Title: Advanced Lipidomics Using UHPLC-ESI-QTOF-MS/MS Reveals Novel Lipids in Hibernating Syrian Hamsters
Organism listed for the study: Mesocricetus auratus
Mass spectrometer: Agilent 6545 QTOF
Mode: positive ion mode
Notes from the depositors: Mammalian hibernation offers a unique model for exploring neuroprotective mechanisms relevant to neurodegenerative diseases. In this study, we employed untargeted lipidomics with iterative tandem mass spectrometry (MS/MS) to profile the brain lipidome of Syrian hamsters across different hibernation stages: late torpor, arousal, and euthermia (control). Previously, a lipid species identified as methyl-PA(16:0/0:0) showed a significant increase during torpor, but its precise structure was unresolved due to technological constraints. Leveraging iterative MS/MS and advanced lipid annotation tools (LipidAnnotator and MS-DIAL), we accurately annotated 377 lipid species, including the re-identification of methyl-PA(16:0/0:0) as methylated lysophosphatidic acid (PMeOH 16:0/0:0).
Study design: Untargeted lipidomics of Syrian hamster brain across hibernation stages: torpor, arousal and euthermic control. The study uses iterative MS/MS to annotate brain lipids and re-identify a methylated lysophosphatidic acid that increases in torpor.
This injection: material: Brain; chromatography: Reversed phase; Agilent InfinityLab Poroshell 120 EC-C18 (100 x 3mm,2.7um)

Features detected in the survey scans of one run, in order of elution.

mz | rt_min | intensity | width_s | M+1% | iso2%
327.201 | 4.75 | 4.8e2 | 6 | - | -
738.528 | 4.75 | 4.6e2 | 10 | - | -
415.320 | 4.76 | 6.7e2 | 3 | - | -
591.474 | 4.76 | 8.8e2 | 3 | - | -
733.520 | 4.76 | 4.5e2 | 3 | - | -
443.348 | 4.77 | 1.0e3 | 4 | - | -
419.351 | 4.77 | 7.8e2 | 3 | - | -
441.334 | 4.77 | 1.6e3 | 4 | - | -
769.591 | 4.77 | 5.0e2 | 15 | - | -
824.563 | 4.77 | 4.7e2 | 7 | - | -
703.491 | 4.78 | 1.2e3 | 11 | - | -
802.523 | 4.78 | 8.5e2 | 13 | - | -
640.536 | 4.78 | 8.3e2 | 5 | 46 | -
779.555 | 4.78 | 2.2e3 | 11 | 51 | -
239.149 | 4.78 | 1.2e3 | 65 | - | -
804.588 | 4.78 | 5.3e2 | 5 | - | -
477.403 | 4.78 | 5.2e2 | 6 | - | -
822.559 | 4.78 | 4.8e2 | 9 | - | -
575.502 | 4.79 | 1.1e3 | 5 | 42 | -
367.336 | 4.79 | 1.8e3 | 8 | 28 | -
704.520 | 4.79 | 1.0e3 | 4 | 55 | -
787.555 | 4.79 | 6.1e2 | 5 | - | -
760.511 | 4.79 | 4.8e2 | 5 | - | -
385.346 | 4.80 | 1.4e3 | 8 | - | -
478.372 | 4.80 | 5.4e2 | 35 | - | -
558.424 | 4.81 | 5.1e2 | 2 | - | -
612.162 | 4.84 | 2.0e3 | 7 | 55 | 45
403.233 | 4.84 | 5.6e2 | 30 | - | -
723.551 | 4.85 | 5.8e2 | 15 | 61 | -
685.569 | 4.85 | 5.3e2 | 16 | - | -
762.553 | 4.85 | 1.6e3 | 7 | - | -
805.570 | 4.85 | 1.0e3 | 9 | - | -
596.509 | 4.85 | 9.1e2 | 4 | 53 | -
384.338 | 4.86 | 9.6e2 | 4 | - | -
837.605 | 4.86 | 5.2e2 | 14 | - | -
377.330 | 4.86 | 4.6e2 | 15 | - | -
789.575 | 4.86 | 1.9e3 | 6 | - | -
419.315 | 4.86 | 1.3e3 | 37 | - | -
705.535 | 4.86 | 4.7e2 | 3 | - | -
730.534 | 4.88 | 5.8e2 | 8 | - | -
761.544 | 4.89 | 2.2e3 | 6 | - | -
401.342 | 4.89 | 1.1e3 | 13 | - | -
834.529 | 4.89 | 5.8e2 | 6 | - | -
839.562 | 4.89 | 4.8e2 | 3 | - | -
415.321 | 4.90 | 1.0e3 | 4 | 36 | -
704.496 | 4.90 | 6.2e2 | 6 | - | -
469.395 | 4.90 | 5.1e2 | 6 | - | -
555.401 | 4.90 | 1.3e3 | 4 | 39 | -
783.571 | 4.90 | 9.1e2 | 24 | 60 | -
838.557 | 4.91 | 7.0e2 | 13 | - | -
433.331 | 4.91 | 6.2e2 | 5 | - | -
782.559 | 4.91 | 6.1e2 | 17 | - | -
399.349 | 4.91 | 5.6e2 | 18 | - | -
552.483 | 4.93 | 1.3e3 | 4 | - | -
140.126 | 4.94 | 5.0e2 | 3 | - | -
787.558 | 4.95 | 1.0e3 | 7 | 60 | -
850.522 | 4.95 | 5.0e2 | 24 | 69 | -
731.507 | 4.96 | 5.5e2 | 31 | - | -
729.503 | 4.97 | 7.2e2 | 10 | - | -
796.512 | 4.97 | 6.5e2 | 20 | 75 | -
717.512 | 4.97 | 4.7e2 | 19 | - | -
1119.018 | 4.99 | 6.3e2 | 6 | 99 | -
1086.046 | 4.99 | 1.1e3 | 3 | 87 | -
1108.029 | 4.99 | 7.8e2 | 4 | 127 | -
1097.038 | 4.99 | 5.4e2 | 5 | 147 | -
1140.997 | 4.99 | 4.7e2 | 6 | 129 | -
520.332 | 5.00 | 5.7e2 | 162 | - | -
1130.010 | 5.00 | 5.6e2 | 4 | 105 | -
824.576 | 5.01 | 9.3e2 | 7 | 64 | -
236.128 | 5.01 | 6.4e2 | 2 | - | -
508.457 | 5.02 | 9.8e2 | 6 | 47 | -
602.512 | 5.03 | 1.1e3 | 9 | - | -
840.568 | 5.03 | 6.2e2 | 13 | 67 | -
794.531 | 5.03 | 4.8e2 | 5 | - | -
657.234 | 5.03 | 1.9e3 | 6 | - | -
1088.528 | 5.03 | 6.3e2 | 5 | - | -
860.649 | 5.03 | 4.7e2 | 6 | 75 | -
703.491 | 5.04 | 5.4e2 | 5 | - | -
830.535 | 5.04 | 5.1e2 | 2 | - | -
1076.032 | 5.05 | 1.7e3 | 4 | 117 | -
1098.015 | 5.05 | 1.6e3 | 4 | 103 | -
1109.006 | 5.05 | 1.3e3 | 4 | 110 | -
1130.989 | 5.05 | 5.8e2 | 3 | 84 | -
1119.997 | 5.06 | 1.1e3 | 4 | 112 | -
101.107 | 5.06 | 7.2e2 | 26 | - | -
769.591 | 5.06 | 4.8e2 | 14 | - | -
618.507 | 5.06 | 1.5e3 | 6 | - | -
619.514 | 5.06 | 1.3e3 | 9 | - | -
761.546 | 5.06 | 1.2e3 | 7 | - | -
722.511 | 5.06 | 5.4e2 | 64 | - | -
658.237 | 5.06 | 5.3e2 | 6 | - | -
477.368 | 5.07 | 1.1e3 | 44 | - | -
1110.508 | 5.07 | 4.7e2 | 4 | - | -
562.519 | 5.08 | 9.6e2 | 8 | - | -
126.111 | 5.08 | 6.9e2 | 16 | - | -
423.341 | 5.09 | 1.2e3 | 5 | - | -
409.326 | 5.10 | 1.9e3 | 5 | 28 | -
333.335 | 5.10 | 4.6e2 | 4 | - | -
464.431 | 5.11 | 9.4e2 | 6 | 40 | -
591.473 | 5.11 | 4.8e2 | 3 | - | -
791.567 | 5.11 | 4.7e2 | 8 | - | -
425.304 | 5.11 | 4.7e2 | 5 | - | -
782.529 | 5.12 | 4.8e2 | 6 | - | -
385.346 | 5.12 | 2.0e3 | 4 | 33 | -
425.338 | 5.13 | 6.1e2 | 2 | - | -
399.349 | 5.13 | 6.0e2 | 8 | - | -
760.549 | 5.15 | 9.2e2 | 10 | - | -
620.518 | 5.15 | 5.3e2 | 10 | - | -
621.484 | 5.16 | 1.7e3 | 3 | 35 | -
578.514 | 5.16 | 8.8e2 | 12 | 55 | -
747.541 | 5.16 | 5.2e2 | 9 | - | -
801.582 | 5.17 | 1.5e3 | 7 | - | -
896.559 | 5.19 | 6.2e2 | 14 | 60 | -
880.564 | 5.20 | 6.4e2 | 7 | - | -
817.575 | 5.20 | 6.4e2 | 5 | - | -
758.568 | 5.20 | 6.3e2 | 5 | 52 | -
876.642 | 5.20 | 4.7e2 | 7 | - | -
811.557 | 5.21 | 4.7e2 | 5 | - | -
663.454 | 5.21 | 4.7e2 | 18 | - | -
840.568 | 5.21 | 4.8e2 | 17 | - | -
762.600 | 5.22 | 8.5e2 | 5 | 49 | -
420.405 | 5.23 | 6.4e2 | 6 | - | -
461.430 | 5.24 | 6.1e2 | 6 | - | -
488.394 | 5.24 | 5.8e2 | 35 | - | -
791.591 | 5.25 | 6.2e2 | 11 | - | -
750.562 | 5.26 | 4.9e2 | 4 | - | -
140.126 | 5.26 | 4.8e2 | 28 | - | -
758.534 | 5.27 | 6.0e2 | 10 | 71 | -
750.529 | 5.28 | 6.5e2 | 5 | - | -
138.128 | 5.29 | 8.1e2 | 20 | - | -
716.523 | 5.29 | 6.3e2 | 6 | - | -
822.557 | 5.29 | 5.4e2 | 21 | - | -
832.617 | 5.30 | 1.1e3 | 8 | 65 | -
824.576 | 5.30 | 6.7e2 | 13 | - | -
796.546 | 5.30 | 1.6e3 | 9 | 64 | -
788.545 | 5.30 | 8.0e2 | 10 | - | -
663.454 | 5.32 | 5.2e2 | 28 | - | -
497.425 | 5.33 | 4.6e2 | 12 | - | -
716.229 | 5.34 | 1.1e3 | 4 | 52 | 51
757.255 | 5.34 | 8.6e2 | 4 | 59 | 53
742.538 | 5.36 | 6.4e2 | 9 | - | -
640.195 | 5.38 | 6.8e2 | 4 | 51 | -
962.481 | 5.39 | 5.5e2 | 4 | - | -
804.536 | 5.39 | 8.0e2 | 19 | 51 | -
732.518 | 5.39 | 6.3e2 | 10 | - | -
731.512 | 5.40 | 5.9e2 | 8 | - | -
782.530 | 5.40 | 4.8e2 | 13 | - | -
294.206 | 5.40 | 4.6e2 | 13 | - | -
760.549 | 5.40 | 1.4e3 | 11 | - | -
846.585 | 5.41 | 5.1e2 | 24 | 51 | -
822.615 | 5.41 | 4.9e2 | 5 | - | -
767.577 | 5.42 | 7.6e2 | 8 | 59 | -
790.559 | 5.42 | 6.0e2 | 9 | 54 | -
920.498 | 5.43 | 6.1e2 | 6 | - | -
631.484 | 5.44 | 7.4e2 | 4 | - | -
443.305 | 5.44 | 5.8e2 | 6 | - | -
752.586 | 5.44 | 5.1e2 | 6 | 51 | -
919.493 | 5.44 | 8.0e2 | 5 | 111 | -
930.485 | 5.45 | 7.6e2 | 10 | 95 | -
763.560 | 5.45 | 7.0e2 | 7 | 66 | -
636.567 | 5.46 | 1.3e3 | 4 | 42 | -
816.574 | 5.46 | 7.7e2 | 5 | - | -
157.170 | 5.46 | 7.5e2 | 7 | - | -
762.600 | 5.48 | 1.5e3 | 5 | 48 | -
807.592 | 5.48 | 6.9e2 | 8 | 42 | -
658.509 | 5.49 | 7.5e2 | 10 | - | -
103.131 | 5.50 | 9.6e2 | 18 | - | -
806.593 | 5.50 | 7.4e2 | 13 | - | -
571.462 | 5.50 | 4.6e2 | 10 | - | -
657.499 | 5.51 | 7.2e2 | 4 | - | -
758.533 | 5.51 | 6.4e2 | 10 | - | -
744.553 | 5.51 | 7.5e2 | 5 | - | -
791.592 | 5.51 | 5.7e2 | 12 | - | -
1183.758 | 5.52 | 4.9e2 | 5 | - | -
170.154 | 5.53 | 2.1e3 | 195 | - | -
1203.732 | 5.53 | 1.5e3 | 5 | 67 | -
953.972 | 5.53 | 5.7e2 | 8 | - | -
1057.429 | 5.53 | 5.1e2 | 11 | 93 | -
1046.439 | 5.53 | 4.7e2 | 5 | - | -
952.467 | 5.53 | 1.9e3 | 5 | 105 | -
749.566 | 5.53 | 1.2e3 | 5 | 43 | -
400.334 | 5.53 | 5.1e2 | 3 | - | -
963.458 | 5.54 | 1.7e3 | 6 | 94 | -
399.325 | 5.54 | 1.5e3 | 5 | - | -
457.379 | 5.54 | 5.3e2 | 5 | - | -
735.587 | 5.54 | 5.1e2 | 6 | - | -
728.600 | 5.54 | 5.0e2 | 6 | - | -
1181.751 | 5.54 | 1.9e3 | 5 | 67 | -
974.449 | 5.54 | 7.8e2 | 6 | 108 | -
789.576 | 5.55 | 8.0e2 | 6 | - | -
797.550 | 5.55 | 5.5e2 | 6 | - | -
687.183 | 5.55 | 1.5e3 | 5 | - | -
846.620 | 5.55 | 5.8e2 | 12 | 64 | -
124.112 | 5.56 | 6.8e2 | 14 | - | -
167.154 | 5.56 | 4.5e2 | 26 | - | -
832.618 | 5.56 | 6.8e2 | 6 | 69 | -
688.181 | 5.57 | 7.7e2 | 5 | 57 | -
790.579 | 5.58 | 5.4e2 | 3 | - | -
686.182 | 5.58 | 1.5e3 | 7 | - | -
700.569 | 5.59 | 5.7e2 | 5 | - | -
